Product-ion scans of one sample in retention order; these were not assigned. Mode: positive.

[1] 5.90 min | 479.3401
(449.2562,100)|(431.2469,77)|(450.2599,37)|(413.2363,33)|(432.2507,23)|(467.2667,15)|(395.2280,12)|(414.2401,7)|(437.2648,6)|(451.2653,6)|(433.2519,4)|(468.2730,4)|(357.2771,3)|(396.2323,3)|(453.2509,3)|(435.2344,2)

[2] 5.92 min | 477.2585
(449.2578,100)|(431.2466,71)|(413.2367,28)|(450.2603,23)|(432.2506,19)|(467.2660,15)|(395.2272,13)|(414.2411,7)|(451.2645,5)|(468.2767,5)|(433.2558,4)|(396.2290,3)

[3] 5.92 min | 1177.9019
(357.2794,100)|(375.2889,32)|(358.2815,24)|(785.5912,22)|(786.5944,13)|(376.2935,10)|(393.3023,8)|(749.5737,5)|(787.6042,4)|(359.2862,3)|(394.3045,3)|(339.2681,3)|(767.5785,2)|(750.5611,2)

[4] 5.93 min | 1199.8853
(415.2813,100)|(807.5723,32)|(416.2855,23)|(808.5773,23)|(433.2937,20)|(434.2962,5)|(809.5744,5)|(417.2856,4)|(611.4210,3)|(435.2965,2)|(810.5947,2)|(357.2759,2)

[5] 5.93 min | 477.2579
(449.2579,100)|(431.2466,67)|(450.2603,33)|(413.2353,28)|(467.2689,17)|(395.2281,17)|(432.2517,12)|(396.2351,8)|(414.2407,6)|(468.2707,6)|(433.2538,4)|(451.2639,3)|(453.2491,2)

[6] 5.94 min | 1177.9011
(357.2803,100)|(375.2870,38)|(358.2822,28)|(786.6007,15)|(785.5939,12)|(393.3031,9)|(749.5699,8)|(376.2898,8)|(787.5942,5)|(340.2675,4)|(394.3009,4)|(339.2783,3)|(590.8344,2)|(1125.5966,2)

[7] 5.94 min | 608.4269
(357.2791,100)|(449.2571,45)|(431.2455,22)|(358.2793,22)|(579.2153,10)|(149.1348,9)|(247.1671,8)|(415.2828,8)|(432.2540,7)|(467.2599,7)|(519.3417,7)|(195.1379,6)|(498.2924,6)|(450.2690,6)|(550.6831,5)|(533.2784,5)

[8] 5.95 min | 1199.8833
(415.2823,100)|(807.5764,42)|(416.2845,40)|(433.2888,18)|(357.2865,9)|(808.5679,8)|(746.8229,5)

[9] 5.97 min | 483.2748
(437.2626,100)|(438.2673,54)|(299.2585,14)|(449.2615,14)|(185.1361,9)|(95.0835,9)|(481.2937,9)|(91.0533,8)|(435.2425,8)|(450.2509,7)|(134.0992,7)|(453.2519,7)|(161.1333,6)|(359.2819,6)|(267.1408,6)|(300.2570,6)|(275.2012,6)|(163.1445,6)|(90.9780,6)|(431.2440,5)

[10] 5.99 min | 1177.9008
(785.5931,100)|(357.2791,87)|(786.5963,52)|(375.2892,44)|(358.2815,23)|(787.6013,15)|(767.5821,12)|(376.2931,11)|(393.3003,8)|(768.5833,6)|(359.2858,3)|(788.6012,3)|(339.2695,3)

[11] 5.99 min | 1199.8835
(807.5749,100)|(415.2820,86)|(808.5781,52)|(416.2853,20)|(809.5811,16)|(433.2931,15)|(417.2880,4)|(434.2956,3)|(608.4224,3)|(413.2666,3)|(608.9222,2)|(810.5833,2)

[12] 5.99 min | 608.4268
(357.2788,100)|(358.2816,27)|(608.4192,12)|(412.2738,9)|(403.2652,8)|(421.2766,7)|(449.2571,6)|(467.2666,5)|(359.2862,5)|(339.2678,4)|(403.7707,4)|(599.9153,3)|(599.4126,3)|(450.2608,3)|(431.2444,3)|(412.7768,3)|(421.7798,2)|(394.2657,2)|(404.2708,2)|(413.2756,2)|(590.9069,2)

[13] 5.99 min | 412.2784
(357.2790,100)|(358.2824,28)|(215.1792,8)|(247.1686,7)|(395.2237,7)|(195.1393,6)|(339.2696,6)|(135.1155,6)|(275.1977,5)|(229.1941,5)|(201.1615,5)|(149.1324,5)|(147.1161,5)|(109.1006,4)|(359.2834,4)|(175.1468,4)|(95.0856,3)|(107.0833,3)|(163.1486,3)|(235.1655,3)|(301.2172,3)|(209.1557,3)

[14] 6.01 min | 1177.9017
(785.5935,100)|(357.2788,74)|(786.5961,50)|(375.2895,37)|(358.2829,19)|(787.6010,15)|(376.2928,11)|(767.5844,9)|(783.5764,8)|(393.3020,7)|(768.5883,5)|(784.5800,4)|(359.2863,3)|(788.6078,3)|(339.2660,2)|(377.2950,2)|(394.3047,2)

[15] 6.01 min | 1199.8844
(807.5748,100)|(415.2819,72)|(808.5779,49)|(413.2658,30)|(416.2858,17)|(809.5829,13)|(433.2915,10)|(414.2696,9)|(805.5604,7)|(806.5596,5)|(810.5867,3)|(417.2884,3)|(434.2988,3)|(608.4193,2)

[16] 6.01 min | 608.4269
(357.2792,100)|(358.2829,26)|(411.2638,25)|(410.2588,20)|(411.7662,11)|(412.2693,9)|(447.2440,8)|(608.4191,8)|(402.2592,7)|(355.2628,7)|(410.7630,6)|(339.2690,6)|(403.2677,5)|(402.7623,4)|(412.7781,4)|(421.2780,4)|(429.2312,4)|(359.2840,4)|(449.2538,3)|(431.2449,3)|(373.2756,3)|(337.2571,3)

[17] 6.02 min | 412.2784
(357.2797,100)|(358.2822,28)|(355.2645,21)|(337.2534,11)|(339.2644,10)|(161.1318,9)|(247.1703,9)|(275.2049,9)|(149.1324,9)|(215.1762,8)|(321.2581,8)|(195.1389,7)|(147.1154,7)|(221.1540,7)|(175.1466,7)|(356.2664,7)|(261.1866,6)|(249.1856,6)|(109.1009,5)|(243.2126,4)|(121.1025,4)|(235.1710,4)

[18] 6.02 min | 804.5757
(413.2661,100)|(415.2815,62)|(414.2694,23)|(416.2852,11)|(608.4174,10)|(433.2920,10)|(608.9196,8)|(607.4115,7)|(607.9156,6)|(357.2790,5)|(609.4226,3)|(434.2925,3)|(408.3098,2)

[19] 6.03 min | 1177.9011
(357.2804,100)|(785.5933,94)|(375.2871,53)|(786.5951,49)|(358.2832,26)|(787.5970,20)|(767.5857,15)|(783.5771,15)|(784.5756,11)|(376.2913,11)|(393.3026,11)|(373.2721,7)|(768.5837,6)|(359.2879,4)|(766.5609,3)|(765.5657,3)|(340.2766,3)|(339.2694,3)|(394.3096,3)|(377.2986,3)|(788.5947,2)

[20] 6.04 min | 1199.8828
(807.5753,100)|(415.2819,82)|(413.2670,75)|(808.5738,51)|(416.2861,28)|(414.2682,17)|(809.5787,15)|(805.5594,14)|(433.2950,12)|(806.5656,10)|(417.2906,4)|(434.2918,3)|(608.4238,3)

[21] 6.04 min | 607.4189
(357.2779,100)|(358.2831,35)|(410.2555,35)|(411.2680,29)|(355.2638,24)|(411.7656,20)|(410.7591,19)|(447.2449,18)|(373.2766,17)|(402.2614,16)|(449.2574,11)|(465.2538,5)|(605.3997,5)|(467.2637,5)|(337.2554,5)|(429.2230,5)|(607.4113,5)|(356.2617,5)|(339.2689,4)|(203.1770,4)|(412.2770,4)|(359.2769,4)

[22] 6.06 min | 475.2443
(447.2420,100)|(429.2327,80)|(473.3216,42)|(448.2423,37)|(413.2323,20)|(431.2491,20)|(449.2568,20)|(306.2772,17)|(430.2343,13)|(467.2734,13)|(80.9467,12)|(437.2642,11)|(468.2675,10)|(411.2147,10)|(432.2519,10)|(395.2262,9)|(415.2806,9)|(82.9428,6)|(435.2468,6)|(473.2332,6)|(465.2676,6)|(371.1724,5)

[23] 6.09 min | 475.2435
(306.2780,100)|(473.3229,48)|(447.2422,41)|(448.2475,22)|(307.2849,13)|(449.2634,12)|(429.2345,11)|(431.2459,10)|(121.0995,8)|(95.0821,8)|(121.0627,8)|(467.2682,7)|(166.0897,6)|(415.2769,6)|(370.9778,5)|(228.9753,5)|(185.0811,5)|(472.3321,4)

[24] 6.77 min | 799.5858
(355.2635,100)|(356.2657,36)|(745.5405,11)|(373.2796,9)|(709.5197,6)|(357.2711,6)|(727.5323,5)|(765.5576,5)|(186.1314,5)

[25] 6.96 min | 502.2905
(451.2726,100)|(433.2615,72)|(415.2505,47)|(397.2416,24)|(452.2774,21)|(416.2560,13)|(434.2681,11)|(453.2804,6)|(398.2479,5)|(499.3779,3)|(437.2608,3)|(469.2871,3)|(435.2685,3)|(454.2816,2)

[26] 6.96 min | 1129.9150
(359.2935,100)|(360.3008,35)|(341.2842,12)|(753.6051,9)|(735.5927,6)|(217.1963,5)|(736.6040,4)|(361.3024,4)|(1076.1484,4)|(717.6031,4)|(359.3903,3)

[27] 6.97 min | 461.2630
(433.2635,100)|(451.2759,73)|(415.2515,49)|(397.2402,43)|(452.2774,40)|(416.2510,27)|(434.2665,15)|(398.2481,10)|(435.2671,7)|(121.1003,7)|(459.3321,7)|(105.0693,6)|(149.1014,6)|(319.1772,5)|(95.0480,5)|(147.1185,5)

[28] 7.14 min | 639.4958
(357.2313,100)|(339.2205,67)|(375.2416,42)|(639.4885,26)|(358.2331,14)|(376.2430,10)|(340.2228,10)|(321.2092,8)|(359.2381,4)|(377.2470,2)|(341.2260,2)

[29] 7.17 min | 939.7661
(639.4881,100)|(640.4909,41)|(641.4926,12)|(357.2312,5)|(345.2355,5)|(375.2399,3)|(642.4928,2)|(643.4811,2)

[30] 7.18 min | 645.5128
(346.2708,100)|(345.2370,40)|(347.2751,21)|(324.2947,5)|(319.2239,3)|(321.2342,3)

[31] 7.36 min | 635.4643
(355.2152,100)|(373.2258,56)|(635.4550,40)|(337.2026,27)|(374.2293,16)|(356.2174,15)|(338.2031,7)|(343.2206,5)|(633.4178,4)|(321.2498,3)|(375.2197,2)|(159.1190,2)|(615.4261,2)

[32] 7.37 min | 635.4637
(355.2168,100)|(373.2266,61)|(337.2025,25)|(356.2177,20)|(374.2354,15)|(344.2263,8)|(343.2209,7)|(367.0869,5)|(633.4288,5)|(338.2101,4)

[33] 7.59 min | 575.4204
(575.4131,100)|(136.9198,3)|(572.5060,3)|(573.4448,3)|(317.2139,2)|(93.0735,2)

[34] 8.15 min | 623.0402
(623.0323,100)|(540.0049,89)|(558.0165,25)|(477.9890,24)|(393.9714,15)|(475.9978,14)|(455.9874,13)|(413.9754,13)|(415.9730,10)|(541.0061,8)|(331.9513,8)|(351.9659,6)|(291.9404,5)|(269.9373,4)

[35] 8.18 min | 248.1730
(124.0866,100)|(148.0865,23)|(125.0896,14)|(107.0613,8)|(116.9668,7)|(165.1142,7)|(212.1440,5)|(83.0586,5)|(135.1169,5)|(178.9408,5)

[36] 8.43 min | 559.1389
(559.1309,100)|(225.0462,7)|(357.0620,7)|(301.2079,6)|(223.0624,5)|(358.0689,3)|(356.0742,3)|(181.0843,3)|(557.3967,3)|(287.0095,3)|(171.0278,3)|(90.9771,3)|(283.0472,2)|(437.2871,2)|(324.9881,2)|(209.0272,2)

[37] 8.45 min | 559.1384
(357.0706,100)|(73.0460,85)|(299.0593,70)|(287.0071,67)|(300.0640,64)|(557.4427,62)|(90.9750,60)|(338.9602,57)|(285.0076,51)

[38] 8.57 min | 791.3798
(515.3211,100)|(437.2915,75)|(383.3130,57)|(341.3058,56)|(557.3296,52)|(469.3134,42)|(516.3290,36)|(327.0342,31)|(267.0144,30)|(267.2670,29)|(171.0293,27)|(213.0371,26)|(497.3180,25)|(427.3066,24)|(438.2960,22)|(245.0662,19)|(428.3026,18)|(331.0630,18)|(455.3052,17)|(470.3204,16)|(558.3391,16)|(342.3077,14)

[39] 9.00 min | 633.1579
(633.1495,100)|(357.0753,4)|(356.0723,4)|(355.0628,4)|(223.0623,4)|(631.4752,2)|(299.0628,2)|(225.0487,2)|(361.0227,2)|(266.9949,2)|(630.4817,2)|(301.0644,2)|(287.0139,1)|(359.0284,1)|(285.0042,1)|(286.0102,1)|(288.0094,1)|(73.0472,1)|(303.0526,1)|(631.4438,1)|(300.0652,1)|(373.0978,1)

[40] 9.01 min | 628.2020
(355.0701,100)|(299.0617,56)|(356.0697,46)|(223.0649,42)|(371.1018,27)|(285.0108,25)|(357.0640,24)|(225.0424,20)|(360.0329,18)|(372.1031,15)|(224.0631,15)|(286.0078,14)|(281.0496,13)|(73.0466,13)|(625.0352,13)|(287.0063,11)|(149.0446,9)|(373.1018,9)|(300.0583,8)|(343.0172,8)|(358.0856,7)|(429.0782,7)

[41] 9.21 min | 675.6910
(338.3415,100)|(339.3443,27)|(321.3148,21)|(111.1165,10)|(303.3057,7)|(109.1016,6)|(128.1077,6)|(322.3156,6)|(135.1167,6)|(83.0845,6)|(97.1007,5)|(156.1378,5)|(100.0740,5)|(254.2497,4)|(198.1859,4)|(114.0887,4)|(139.1092,4)|(123.1159,4)|(121.1002,4)|(125.1320,4)|(212.2035,4)|(142.1215,4)

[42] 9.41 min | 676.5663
(357.2776,100)|(338.3403,75)|(358.2786,23)|(283.2632,18)|(339.3444,17)|(321.3178,16)|(201.1658,10)|(673.5084,10)|(190.9017,8)|(282.2836,7)|(355.2637,7)|(322.3251,6)|(117.9574,6)|(657.5112,6)|(265.2542,6)|(373.2710,5)|(284.8166,5)|(340.3613,5)|(153.0501,5)|(445.1891,5)|(594.5555,5)|(394.2682,5)

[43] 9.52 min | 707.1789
(707.1693,100)|(357.0648,4)|(223.0639,3)|(299.0613,3)|(359.0359,3)|(355.0655,2)|(373.0992,2)|(361.0229,2)|(224.0634,2)|(301.0620,2)|(91.0549,2)|(149.0475,2)|(304.0279,2)|(430.0970,1)|(431.0915,1)|(358.0700,1)|(356.0702,1)|(360.0216,1)|(371.1064,1)|(281.1113,1)|(374.1082,1)|(341.0406,1)

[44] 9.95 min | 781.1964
(781.1879,100)|(355.0671,23)|(356.0712,12)|(299.0595,8)|(611.4734,8)|(372.1028,7)|(429.0836,6)|(360.0284,6)|(431.0842,6)|(285.0242,6)|(430.0881,6)|(359.0235,6)|(561.2134,6)|(295.1136,5)|(281.0529,5)

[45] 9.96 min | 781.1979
(781.1887,100)|(355.0695,12)|(356.0719,9)|(371.0982,8)|(430.0884,7)|(357.0678,7)|(223.0631,5)|(284.8171,4)|(373.1077,4)|(297.0863,4)|(361.0306,4)|(359.0291,4)|(287.0040,4)|(372.1006,4)|(225.0633,3)|(282.0550,3)|(299.0619,3)|(360.0327,3)|(273.1047,3)|(429.0889,2)|(343.0096,2)|(281.0487,2)

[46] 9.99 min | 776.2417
(355.0698,100)|(371.0974,56)|(429.0870,43)|(299.0610,35)|(359.0285,33)|(223.0634,31)|(356.0716,30)|(445.1182,26)|(430.0920,25)|(357.0637,22)|(281.0496,22)|(373.0971,21)|(361.0257,16)|(372.1046,16)|(297.0815,13)|(285.0099,13)|(360.0261,12)|(341.0186,11)|(225.0443,10)|(415.0388,7)|(224.0669,7)|(73.0469,7)

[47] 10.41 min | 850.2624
(355.0696,100)|(371.0999,60)|(356.0688,41)|(299.0616,33)|(445.1199,33)|(357.0680,31)|(429.0885,30)|(372.1006,29)|(223.0634,26)|(359.0298,24)|(431.0862,15)|(430.0909,14)|(373.0986,13)|(297.0832,13)|(298.0837,12)|(341.0182,12)|(281.0498,11)|(446.1240,8)|(285.0082,8)|(224.0635,7)|(360.0311,7)|(374.1003,6)

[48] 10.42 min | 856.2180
(856.2078,100)|(357.0669,59)|(355.0703,48)|(356.0731,43)|(373.0980,34)|(372.1025,28)|(429.0893,23)|(371.0968,22)|(300.0608,20)|(359.0281,20)|(301.0580,18)|(361.0269,16)|(358.0659,15)|(431.0871,15)|(223.0620,15)|(374.1017,15)|(430.0944,14)|(299.0663,13)|(285.0129,10)|(432.0861,10)|(445.1180,10)|(447.1141,10)

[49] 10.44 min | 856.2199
(856.2087,100)|(355.0697,69)|(357.0662,55)|(356.0699,49)|(371.1028,37)|(373.1033,33)|(358.0693,32)|(372.0999,30)|(431.0897,28)|(359.0285,27)|(223.0625,23)|(430.0897,19)|(447.1240,15)|(374.0995,14)|(432.0833,12)|(281.0536,12)|(448.1219,12)|(299.0647,12)|(445.1165,12)|(446.1292,11)|(359.0714,10)|(224.0630,9)

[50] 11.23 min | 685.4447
(685.4352,100)

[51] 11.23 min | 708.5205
(663.4518,100)|(607.3898,98)|(551.3279,97)|(495.2681,71)|(608.3959,55)|(664.4561,44)|(552.3305,36)|(496.2689,23)|(665.4648,13)|(216.9216,9)|(209.0781,7)|(609.4003,7)|(439.2123,6)|(226.9510,6)|(705.4654,6)|(449.1342,5)|(440.2067,5)|(364.1882,4)|(553.3354,4)|(705.5389,4)|(252.8747,4)|(249.1590,4)

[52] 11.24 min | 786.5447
(124.0868,100)|(122.0962,48)|(663.4529,41)|(783.8713,38)|(607.4017,29)|(551.3292,29)|(783.5343,23)|(784.2076,22)|(125.0890,19)|(664.4608,17)|(784.5469,14)|(608.3929,13)|(495.2729,11)|(226.9534,11)|(784.8797,9)|(158.9647,8)|(216.9195,7)|(552.3334,7)|(439.2108,6)|(783.1950,6)|(483.2242,5)|(123.1021,5)

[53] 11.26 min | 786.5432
(124.0863,100)|(607.3868,34)|(122.0962,29)|(663.4505,28)|(783.8732,21)|(664.4576,19)|(608.3916,18)|(551.3290,17)|(783.5426,14)|(784.5454,8)|(784.2169,8)|(125.0907,8)|(552.3329,7)|(495.2663,7)|(226.9519,5)|(783.1787,5)|(665.4624,5)|(553.3400,4)|(566.2571,4)|(782.9561,4)|(496.2720,4)|(494.1647,3)

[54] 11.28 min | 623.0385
(623.0300,100)|(540.0071,89)|(477.9867,25)|(90.9754,20)|(455.9876,17)|(457.9825,15)|(558.0146,15)|(216.9237,12)|(476.0060,11)|(621.4409,11)|(158.9609,10)|(478.9805,9)|(393.9700,9)|(209.0797,9)|(336.9899,8)|(621.3478,7)|(107.9670,7)|(295.1555,7)|(290.0059,7)|(351.2162,7)|(218.9234,7)|(270.9776,7)

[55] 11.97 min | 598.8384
(226.9509,100)|(596.6138,11)|(351.1807,9)|(200.9527,8)|(158.9636,8)|(597.2938,8)|(465.2514,7)|(595.4799,6)|(395.0138,6)|(158.9411,6)|(132.9883,6)|(421.2492,6)|(462.9901,6)|(595.4072,6)|(329.0996,5)

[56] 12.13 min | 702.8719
(226.9506,100)|(362.9266,22)|(158.9631,16)|(430.9138,12)|(294.9370,7)|(90.9755,6)|(227.9545,3)|(498.8965,3)

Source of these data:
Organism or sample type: Homo sapiens
Acquired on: maXis
Preparation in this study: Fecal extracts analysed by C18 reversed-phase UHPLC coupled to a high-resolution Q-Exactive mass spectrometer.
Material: feces
Clinical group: Crohn's disease
Study: IBD Severity Part 2 Human Samples
